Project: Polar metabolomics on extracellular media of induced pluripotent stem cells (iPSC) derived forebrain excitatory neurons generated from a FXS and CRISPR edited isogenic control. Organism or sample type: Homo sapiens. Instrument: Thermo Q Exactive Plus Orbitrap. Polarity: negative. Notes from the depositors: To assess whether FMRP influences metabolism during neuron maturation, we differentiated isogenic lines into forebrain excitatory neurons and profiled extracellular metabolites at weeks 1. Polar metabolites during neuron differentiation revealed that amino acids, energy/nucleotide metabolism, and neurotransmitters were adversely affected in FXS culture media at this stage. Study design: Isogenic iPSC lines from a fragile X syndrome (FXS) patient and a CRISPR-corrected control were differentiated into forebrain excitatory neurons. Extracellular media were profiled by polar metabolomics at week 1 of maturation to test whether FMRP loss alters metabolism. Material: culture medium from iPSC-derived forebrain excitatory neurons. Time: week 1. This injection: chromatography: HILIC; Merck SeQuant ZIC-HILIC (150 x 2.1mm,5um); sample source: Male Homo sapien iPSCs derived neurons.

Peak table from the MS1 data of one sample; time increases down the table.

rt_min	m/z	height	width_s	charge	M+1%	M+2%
10.86	76.003	5.4e4	23	-	-	-
10.86	118.004	5.4e4	7	-	-	-
10.86	148.062	5.4e4	6	-	-	-
10.86	98.035	5.2e4	7	-	-	-
10.86	100.003	4.9e4	15	-	-	-
10.86	151.061	4.7e4	9	-	-	-
10.86	212.057	4.7e4	9	-	-	-
10.86	79.029	4.7e4	13	-	-	-
10.86	203.057	4.2e4	10	-	-	-
10.86	144.019	4.2e4	4	-	-	-
10.86	84.019	4.1e4	6	-	-	-
10.86	104.024	4.1e4	13	-	-	-
10.86	176.046	4.1e4	10	-	-	-
10.86	176.082	4.0e4	26	-	-	-
10.86	117.045	3.7e4	9	-	-	-
10.86	149.054	3.7e4	15	-	-	-
10.86	180.077	3.7e4	19	-	-	-
10.86	149.035	3.6e4	26	-	-	-
10.86	217.073	3.6e4	15	-	-	-
10.86	192.077	3.5e4	7	-	-	-
10.86	187.073	3.5e4	19	-	-	-
10.86	218.104	3.4e4	6	-	-	-
10.86	231.100	3.1e4	4	-	-	-
10.86	197.083	3.1e4	19	-	-	-
10.89	118.941	2.2e5	6	-	-	-
10.89	224.906	3.9e4	9	-	-	-
10.91	88.987	1.7e5	12	-	-	-
10.91	194.905	1.4e5	32	-	-	-
10.91	192.910	5.9e4	10	-	-	-
10.91	133.013	3.6e4	9	-	-	-
10.91	265.148	3.3e4	15	-	-	-
10.91	139.006	3.2e4	15	-	-	-
10.91	288.950	3.0e4	4	-	-	-
10.94	158.934	1.2e5	10	-	-	-
10.94	252.915	1.1e5	4	-	-	-
10.94	332.969	8.1e4	6	-	-	-
10.94	191.019	5.1e4	7	-	-	-
10.94	291.003	3.0e4	3	-	-	-
10.94	260.873	4.2e4	7	-	-	-
10.96	98.023	1.9e5	50	-	-	-
10.96	152.917	9.8e4	26	-	-	-
10.96	238.891	8.6e4	7	-	-	-
10.96	156.066	3.7e4	35	-	-	-
10.96	352.959	2.0e5	17	1	9	3
10.98	96.955	2.7e5	4	-	-	-
10.98	74.023	1.9e5	7	-	-	-
10.98	79.956	1.4e5	6	-	-	-
10.98	91.021	1.1e5	239	-	-	-
10.98	96.954	8.3e4	6	-	-	-
10.98	216.897	6.7e4	20	-	-	-
10.98	336.847	4.4e4	19	-	-	-
10.98	308.048	3.6e4	22	-	-	-
11.01	196.885	8.4e4	19	-	-	-
11.03	456.809	1.2e5	16	-	-	-
11.03	259.839	7.9e4	15	-	-	-
11.03	122.975	5.0e4	163	-	-	-
11.03	570.742	3.9e4	13	-	-	-
11.04	450.791	8.5e4	13	-	-	-
11.06	336.859	2.9e5	16	-	-	-
11.06	314.865	2.2e5	13	-	-	-
11.06	121.028	2.1e5	51	-	-	-
11.06	330.842	2.0e5	13	-	-	-
11.06	195.926	1.7e5	13	-	-	-
11.06	103.998	5.0e4	26	-	-	-
11.06	232.883	3.3e4	20	-	-	-
11.06	434.814	9.1e4	13	1	24	-
11.06	338.854	3.1e4	16	-	-	-
11.08	128.932	2.2e5	97	-	-	-
11.08	176.916	2.2e5	13	-	-	-
11.08	147.067	2.1e5	22	-	-	-
11.08	236.883	1.6e5	12	-	-	-
11.08	254.894	1.3e5	10	-	-	-
11.08	218.905	1.1e5	19	-	-	-
11.08	156.056	9.4e4	12	-	-	-
11.08	147.030	6.8e4	12	-	-	-
11.08	200.093	6.5e4	12	-	-	-
11.08	174.078	6.3e4	9	-	-	-
11.08	199.073	5.8e4	10	-	-	-
11.08	142.040	5.7e4	10	-	-	-
11.08	211.073	5.2e4	19	-	-	-
11.08	176.046	5.0e4	10	-	-	-
11.08	185.046	4.9e4	10	-	-	-
11.08	316.861	4.7e4	13	-	-	-
11.08	143.035	4.7e4	7	-	-	-
11.08	172.051	4.5e4	18	-	-	-
11.08	158.054	4.2e4	9	-	-	-
11.08	162.030	3.7e4	19	-	-	-
11.08	115.029	3.5e4	12	-	-	-
11.08	215.093	3.2e4	9	-	-	-
11.08	218.104	3.1e4	9	-	-	-
11.08	246.100	3.0e4	7	-	-	-
11.09	314.877	5.3e4	13	-	-	-
11.11	138.970	1.8e5	18	-	-	-
11.11	129.055	1.5e5	135	-	-	-
11.11	178.061	6.9e4	20	-	-	-
11.11	205.073	6.6e4	20	-	-	-
11.11	158.071	6.5e4	9	-	-	-
11.11	160.062	5.8e4	10	-	-	-
11.11	148.062	4.7e4	9	-	-	-
11.11	177.041	4.4e4	9	-	-	-
11.11	149.054	3.9e4	10	-	-	-
11.11	163.039	3.6e4	137	-	-	-
11.11	188.093	3.2e4	6	-	-	-
11.11	187.098	3.1e4	28	-	-	-
11.11	108.032	3.0e4	9	-	-	-
11.13	232.874	6.3e4	18	-	-	-
11.13	146.054	5.3e4	10	-	-	-
11.13	332.838	3.7e4	13	-	-	-
11.13	576.759	3.2e4	16	-	-	-
11.13	78.966	3.2e4	16	-	-	-
11.15	118.903	1.8e5	100	-	-	-
11.15	175.936	6.1e4	18	-	-	-
11.15	141.066	3.2e4	7	-	-	-
11.18	82.028	2.2e5	25	-	-	-
11.18	94.003	4.0e4	12	-	-	-
11.18	129.018	3.9e4	19	-	-	-
11.18	149.035	3.8e4	9	-	-	-
11.18	352.824	3.6e4	19	-	-	-
11.18	103.002	3.3e4	22	-	-	-
11.18	320.828	3.2e4	7	-	-	-
11.18	151.061	3.1e4	6	-	-	-
11.18	358.841	3.7e4	7	-	-	-
11.20	191.019	2.9e5	6	-	-	-
11.20	136.939	1.0e5	26	-	-	-
11.20	238.891	9.5e4	10	-	-	-
11.20	176.932	9.4e4	28	-	-	-
11.20	111.008	6.1e4	7	-	-	-
11.20	238.879	5.3e4	20	-	-	-
11.20	117.020	5.2e4	6	-	-	-
11.20	332.969	4.6e4	6	-	-	-
11.20	270.926	3.1e4	3	-	-	-
11.20	173.008	3.1e4	10	-	-	-
11.21	252.915	1.2e5	6	-	-	-
11.21	260.873	4.9e4	9	-	-	-
11.23	170.996	1.4e5	60	-	-	-
11.25	158.934	1.2e5	12	-	-	-
11.25	192.910	7.0e4	12	-	-	-
11.25	224.906	4.9e4	9	-	-	-
11.25	216.918	3.8e4	10	-	-	-
11.25	258.882	3.1e4	10	-	-	-
11.28	193.035	1.0e5	45	-	-	-
11.30	228.089	7.7e4	3	-	-	-
11.32	74.992	1.5e5	15	-	-	-
11.32	263.097	5.0e4	25	-	-	-
11.35	136.051	3.0e5	16	-	-	-
11.35	118.050	1.8e5	6	-	-	-
11.35	225.089	8.2e4	3	1	18	-
11.35	230.104	5.4e4	3	-	-	-
11.35	169.051	5.2e4	9	-	-	-
11.35	182.046	4.1e4	6	-	-	-
11.35	190.062	3.6e4	9	-	-	-
11.35	164.939	3.3e4	6	-	-	-
11.35	265.148	3.2e4	113	-	-	-
11.37	152.926	3.3e4	76	-	-	-
11.40	170.081	3.3e4	42	-	-	-
11.40	164.890	3.1e4	10	-	-	-
11.42	96.968	2.4e5	80	-	-	-
11.42	263.125	4.2e4	42	-	-	-
11.45	76.990	3.5e4	83	-	-	-
11.47	104.024	3.3e4	7	-	-	-
11.47	80.010	3.3e4	68	-	-	-
11.50	176.082	3.0e4	13	-	-	-
11.52	130.040	2.3e5	12	-	-	-
11.52	74.023	1.7e5	16	-	-	-
11.52	158.035	4.2e4	10	-	-	-
11.52	143.036	3.5e4	6	-	-	-
11.52	217.073	3.3e4	10	-	-	-
11.52	118.004	3.0e4	10	-	-	-
11.54	136.051	2.6e5	15	-	-	-
11.54	111.019	2.4e5	52	-	-	-
11.54	82.028	2.2e5	28	-	-	-
11.54	78.958	1.6e5	22	-	-	-
11.54	162.959	1.4e5	36	-	-	-
11.54	160.062	6.6e4	25	-	-	-
11.54	159.030	5.6e4	16	-	-	-
11.54	147.030	5.6e4	10	-	-	-
11.54	162.078	5.3e4	9	-	-	-
11.54	148.062	5.0e4	10	-	-	-
11.54	98.035	4.3e4	16	-	-	-
11.54	162.030	4.2e4	9	-	-	-
11.54	151.062	4.2e4	19	-	-	-
11.54	176.046	4.0e4	7	-	-	-
11.54	149.035	3.8e4	19	-	-	-
11.54	176.057	3.2e4	10	-	-	-
11.54	173.957	3.1e4	55	-	-	-
11.54	207.088	3.1e4	16	-	-	-
11.54	93.045	3.1e4	36	-	-	-
11.54	84.019	3.1e4	23	-	-	-
11.57	100.003	3.2e4	25	-	-	-
11.59	155.065	4.0e4	65	-	-	-
11.64	122.966	5.5e4	112	-	-	-
11.64	328.880	3.2e4	69	-	-	-
11.64	264.100	3.1e4	7	-	-	-
11.66	128.034	2.6e5	152	-	-	-
11.66	131.081	2.3e5	19	-	-	-
11.66	74.023	2.1e5	16	-	-	-
11.66	165.074	8.6e4	16	-	-	-
11.66	148.062	4.9e4	19	-	-	-
11.66	229.084	4.5e4	6	-	-	-
11.66	182.046	3.5e4	6	-	-	-
